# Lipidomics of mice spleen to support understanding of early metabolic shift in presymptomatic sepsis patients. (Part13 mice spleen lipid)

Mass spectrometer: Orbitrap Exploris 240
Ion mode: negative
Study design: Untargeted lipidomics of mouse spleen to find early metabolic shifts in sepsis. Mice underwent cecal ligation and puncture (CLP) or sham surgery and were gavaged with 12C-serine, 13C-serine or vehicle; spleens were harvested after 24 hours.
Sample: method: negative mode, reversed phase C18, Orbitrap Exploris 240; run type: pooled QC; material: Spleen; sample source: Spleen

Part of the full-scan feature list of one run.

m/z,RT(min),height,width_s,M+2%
1187.252,14.43,1.6e6,5,-
1458.203,14.43,8.7e5,20,97
1488.225,14.43,6.1e5,7,-
1474.207,14.43,5.8e5,7,-
1253.214,14.43,5.7e5,27,-
1223.131,14.43,5.1e5,9,-
1269.229,14.43,2.5e5,8,-
1443.244,14.43,2.2e5,6,-
1263.143,14.43,2.1e5,14,-
378.918,14.45,5.9e5,55,-
1497.267,14.45,2.6e5,5,-
1373.160,14.45,2.1e5,10,-
387.097,14.46,1.7e6,4,14
241.056,14.46,1.5e6,4,-
1099.272,14.46,1.1e6,3,90
1421.347,14.46,9.0e5,4,105
965.194,14.46,8.0e5,5,87
1174.291,14.46,7.1e5,3,56
203.087,14.46,6.8e5,5,-
1396.122,14.46,6.0e5,3,-
298.047,14.46,5.2e5,4,-
1408.323,14.46,4.9e5,3,104
1173.288,14.46,4.9e5,4,-
1025.250,14.46,4.5e5,3,69
310.931,14.46,4.4e5,85,-
299.044,14.46,4.3e5,3,-
1395.572,14.46,4.1e5,3,-
1396.529,14.46,3.9e5,3,-
875.144,14.46,3.6e5,5,-
203.074,14.46,2.7e5,5,-
206.997,14.46,2.4e5,3,-
877.216,14.46,2.3e5,4,83
514.893,14.46,2.2e5,45,-
576.863,14.46,2.1e5,6,-
349.342,14.46,2.1e5,3,-
242.943,14.47,7.0e5,93,-
1457.202,14.47,7.0e5,20,-
1367.149,14.47,6.2e5,41,-
1461.203,14.47,6.2e5,44,-
1254.216,14.47,3.2e5,21,-
1443.227,14.47,2.5e5,8,-
951.232,14.47,2.0e5,5,-
1233.257,14.48,1.3e6,5,-
1476.207,14.48,1.2e6,7,87
1341.263,14.48,6.2e5,6,34
1299.220,14.48,2.8e5,12,-
1494.263,14.48,2.7e5,5,-
1486.232,14.49,9.8e5,7,-
1484.235,14.49,6.2e5,7,-
1490.230,14.50,2.3e5,7,-
1361.209,14.54,7.1e5,7,-
1284.195,14.54,7.0e5,10,102
1382.110,14.54,2.3e5,4,-
1283.194,14.55,5.2e5,10,-
1313.209,14.55,4.7e5,10,47
1426.167,14.55,2.0e5,7,-
221.025,14.55,2.0e5,24,-
684.606,14.56,3.8e5,4,46
711.625,14.56,2.2e5,5,-
694.635,14.58,1.2e6,4,16
1163.163,14.58,3.4e5,6,-
1259.344,14.59,2.0e5,3,103
1233.257,14.60,1.8e6,4,-
1342.194,14.60,1.3e6,5,72
1331.306,14.60,8.0e5,4,-
1341.191,14.60,7.3e5,5,-
1340.198,14.60,5.4e5,5,-
1350.233,14.60,5.2e5,5,-
1025.161,14.60,4.8e5,10,87
1116.212,14.60,3.1e5,6,-
668.620,14.60,3.0e5,4,-
1360.263,14.60,2.0e5,5,-
1332.172,14.61,5.6e5,5,83
1383.295,14.61,5.5e5,4,63
1381.302,14.61,3.2e5,3,-
1330.171,14.61,2.4e5,5,-
748.402,14.61,2.0e5,4,-
1097.201,14.62,8.6e5,7,-
1100.200,14.62,6.2e5,7,-
1225.226,14.62,4.7e5,6,66
1301.243,14.63,4.3e5,6,-
1223.228,14.63,3.3e5,6,-
697.609,14.65,2.0e5,5,-
670.591,14.66,3.7e5,5,40
1293.225,14.67,1.4e6,4,-
298.047,14.67,4.1e5,4,-
1367.148,14.67,4.1e5,5,-
299.044,14.67,3.6e5,3,-
1495.362,14.67,3.2e5,4,86
1247.307,14.67,2.5e5,3,-
1482.343,14.67,2.0e5,4,-
1486.354,14.68,1.7e6,4,-
1397.236,14.68,1.6e6,11,-
202.079,14.68,1.6e6,5,-
240.058,14.68,1.2e6,3,-
1173.289,14.68,9.9e5,4,104
241.056,14.68,8.1e5,3,-
387.097,14.68,6.6e5,3,-
203.087,14.68,5.2e5,4,-
1099.273,14.68,4.2e5,3,66
1470.611,14.68,3.3e5,3,-
951.233,14.68,3.1e5,4,82
877.214,14.68,2.9e5,4,-
878.216,14.68,2.8e5,3,42
1236.150,14.68,2.7e5,5,-
1471.562,14.68,2.5e5,3,-
226.966,14.68,2.3e5,79,-
1312.187,14.70,4.8e5,5,-
743.139,14.71,1.3e6,6,54
1375.245,14.74,2.6e5,8,-
1298.172,14.75,2.6e5,3,78
1451.261,14.75,2.0e5,7,-
1313.209,14.76,2.4e5,12,-
1499.159,14.76,2.0e5,7,-
1435.211,14.77,2.9e5,8,76
713.575,14.78,2.6e5,4,-
784.403,14.78,1.9e5,4,96
1173.289,14.81,3.5e5,5,110
1225.226,14.83,5.2e5,5,57
1301.245,14.83,5.1e5,7,-
1224.228,14.83,3.7e5,6,-
875.144,14.83,3.3e5,7,-
1097.201,14.84,1.1e6,6,102
1416.221,14.84,1.1e6,3,69
1405.325,14.84,5.4e5,3,-
1414.224,14.84,5.2e5,3,-
1406.192,14.84,3.8e5,3,-
1424.250,14.84,3.3e5,3,-
1283.194,14.84,3.1e5,5,-
876.145,14.84,3.0e5,6,-
1223.227,14.84,2.9e5,9,-
803.105,14.84,2.6e5,6,62
1409.190,14.84,2.4e5,3,48
1405.199,14.84,2.1e5,3,-
1284.195,14.85,4.1e5,5,-
1288.192,14.85,2.0e5,5,40
1369.150,14.86,5.4e5,5,-
1367.147,14.86,3.6e5,5,-
1455.317,14.86,1.9e5,3,-
1088.127,14.87,3.5e5,7,33
1439.193,14.87,3.2e5,23,-
1443.187,14.87,3.1e5,21,36
224.027,14.88,1.5e6,3,6
297.047,14.88,1.4e6,3,-
225.025,14.88,1.2e6,3,-
240.058,14.88,4.0e5,4,-
1248.306,14.88,3.6e5,3,76
951.233,14.88,2.7e5,4,77
299.043,14.88,2.1e5,4,-
1026.252,14.88,2.0e5,3,51
1487.288,14.88,2.0e5,6,-
1337.268,14.89,1.3e6,15,-
298.047,14.89,3.3e5,3,-
241.056,14.89,2.7e5,3,-
684.606,14.91,1.1e6,5,41
711.625,14.91,6.0e5,4,14
1441.191,14.91,5.0e5,21,-
762.622,14.93,2.3e5,3,-
1375.247,14.95,2.0e5,9,-
1176.288,14.96,2.2e5,9,-
1302.245,14.97,3.1e5,5,70
461.116,14.97,2.7e5,5,25
1252.237,14.97,2.2e5,4,45
1226.226,14.97,2.0e5,5,-
1098.201,14.98,5.9e5,5,-
1100.200,14.98,3.9e5,4,-
1372.197,14.99,2.4e5,3,-
1380.226,14.99,1.9e5,18,-
743.139,15.07,8.2e5,7,53
696.651,15.07,3.8e5,4,18
239.060,15.08,1.7e6,4,-
313.078,15.08,1.3e6,4,13
224.027,15.08,9.2e5,3,6
297.047,15.08,8.6e5,3,-
225.025,15.08,7.2e5,3,-
1278.302,15.08,3.5e5,11,83
1277.301,15.08,2.7e5,11,-
1322.329,15.08,2.4e5,3,73
240.058,15.08,2.2e5,4,-
1471.961,15.17,5.1e5,7,-
1421.949,15.18,8.1e5,4,39
1443.932,15.18,2.4e5,4,-
219.845,15.20,2.3e5,7,-
1469.947,15.23,6.9e5,4,-
239.060,15.25,1.2e6,5,-
313.078,15.25,7.5e5,5,14
224.027,15.25,6.5e5,3,5
297.047,15.25,4.8e5,3,-
225.025,15.25,4.7e5,3,-
1025.162,15.26,2.6e5,5,85
1473.980,15.28,5.4e5,5,50
239.060,15.42,7.0e5,5,-
313.078,15.42,5.0e5,5,14
1423.965,15.42,4.3e5,5,40
224.027,15.42,3.4e5,3,-
297.047,15.42,3.1e5,3,-
225.025,15.42,3.0e5,3,-
1449.980,15.44,1.8e6,5,42
1471.962,15.45,4.4e5,5,-
1475.995,15.49,6.0e5,5,45
